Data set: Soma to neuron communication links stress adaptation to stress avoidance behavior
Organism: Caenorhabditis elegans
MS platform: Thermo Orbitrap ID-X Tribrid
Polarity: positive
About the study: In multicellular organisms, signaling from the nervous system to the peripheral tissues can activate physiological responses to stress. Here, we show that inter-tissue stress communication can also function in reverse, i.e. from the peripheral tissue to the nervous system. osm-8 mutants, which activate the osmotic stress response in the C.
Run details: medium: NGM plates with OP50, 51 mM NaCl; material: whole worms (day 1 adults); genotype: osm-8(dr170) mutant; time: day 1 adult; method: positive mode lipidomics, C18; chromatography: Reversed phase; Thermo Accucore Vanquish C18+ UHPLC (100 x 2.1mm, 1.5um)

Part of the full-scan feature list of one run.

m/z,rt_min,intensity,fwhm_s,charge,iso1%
590.426,2.68,9.2e5,12,1,32
425.215,2.68,1.6e5,41,-,-
654.348,2.68,1.5e5,6,-,-
708.424,2.68,1.4e5,32,-,-
354.337,2.68,1.3e5,36,-,-
405.268,2.68,1.2e5,53,-,-
595.381,2.68,1.1e5,23,-,-
365.305,2.68,1.1e5,97,-,-
518.296,2.68,1.0e5,52,-,-
472.327,2.68,1.0e5,55,-,-
546.400,2.70,8.5e5,14,1,33
506.287,2.70,4.3e5,8,1,34
403.232,2.70,3.4e5,14,-,-
512.415,2.70,2.0e5,26,1,32
443.225,2.70,1.3e5,132,-,-
636.386,2.70,1.3e5,12,-,-
510.291,2.70,1.2e5,90,-,-
421.263,2.70,1.2e5,32,-,-
592.327,2.73,2.9e5,9,-,-
564.295,2.73,2.8e5,8,1,42
551.355,2.73,1.3e5,12,-,-
449.294,2.73,1.1e5,55,-,-
445.636,2.75,5.5e5,15,3,73
662.403,2.75,5.2e5,14,1,34
468.389,2.75,2.6e5,23,-,-
306.240,2.75,2.6e5,12,-,-
1334.893,2.75,2.5e5,15,1,96
515.384,2.75,1.9e5,6,1,41
480.280,2.75,1.7e5,61,-,-
376.269,2.75,1.7e5,88,-,-
1140.642,2.75,1.5e5,8,-,-
702.536,2.75,1.3e5,33,-,-
486.379,2.75,1.3e5,49,-,-
410.275,2.75,1.2e5,56,-,-
532.312,2.75,1.2e5,50,-,-
820.460,2.75,1.1e5,9,-,-
528.405,2.75,1.1e5,24,-,-
530.405,2.75,1.0e5,20,-,-
377.236,2.75,1.0e5,85,-,-
350.326,2.75,1.0e5,9,-,-
502.374,2.78,7.2e5,14,1,29
389.254,2.78,3.1e5,15,3,71
700.418,2.78,1.6e5,20,-,-
269.139,2.78,1.5e5,145,-,-
507.328,2.78,1.4e5,9,-,-
260.149,2.78,1.2e5,90,-,-
325.274,2.80,3.9e5,8,-,-
488.274,2.80,1.8e5,11,-,-
363.289,2.80,1.2e5,9,-,-
370.259,2.80,1.1e5,44,-,-
410.363,2.80,1.1e5,20,-,-
380.337,2.80,1.1e5,29,-,-
274.201,2.80,9.8e4,47,-,-
504.308,2.83,9.6e5,8,1,36
458.347,2.83,4.9e5,14,1,29
908.620,2.83,1.7e5,8,-,-
714.434,2.83,1.3e5,12,-,-
463.302,2.83,1.1e5,12,-,-
381.300,2.83,1.1e5,76,-,-
289.165,2.83,9.7e4,108,-,-
732.423,2.83,9.6e4,14,-,-
530.322,2.85,6.6e5,9,1,32
594.376,2.85,3.1e5,11,-,-
424.363,2.85,2.1e5,30,-,-
610.371,2.85,1.6e5,12,-,-
764.433,2.85,1.5e5,15,1,51
327.289,2.85,1.1e5,15,-,-
520.349,2.85,1.0e5,15,-,-
307.263,2.88,3.0e5,32,1,26
441.300,2.88,2.6e5,29,1,35
339.141,2.88,1.4e5,96,-,-
310.282,2.88,1.3e5,32,-,-
442.353,2.88,1.3e5,58,-,-
492.316,2.88,1.1e5,36,-,-
508.312,2.88,1.0e5,58,-,-
568.334,2.88,1.0e5,20,-,-
786.503,2.91,7.5e5,9,1,40
400.342,2.91,5.4e5,9,1,28
592.360,2.91,3.0e5,17,1,42
579.275,2.91,2.9e5,17,-,-
414.321,2.91,2.7e5,17,-,-
423.220,2.91,2.2e5,15,-,-
644.375,2.91,2.1e5,5,-,-
393.755,2.91,2.0e5,11,2,50
506.296,2.91,2.0e5,79,-,-
608.393,2.91,2.0e5,11,-,-
534.327,2.91,1.4e5,58,-,-
786.455,2.91,1.2e5,26,-,-
536.306,2.91,1.1e5,75,-,-
370.295,2.91,1.0e5,44,-,-
325.163,2.91,1.0e5,125,-,-
307.227,2.91,9.7e4,33,-,-
570.825,2.93,3.1e5,8,2,88
402.358,2.93,2.8e5,11,-,-
319.284,2.93,2.2e5,21,-,-
366.248,2.93,1.4e5,75,-,-
297.279,2.93,1.3e5,38,-,-
450.233,2.93,1.0e5,105,-,-
504.280,2.93,9.6e4,81,-,-
309.279,2.96,6.3e5,30,-,-
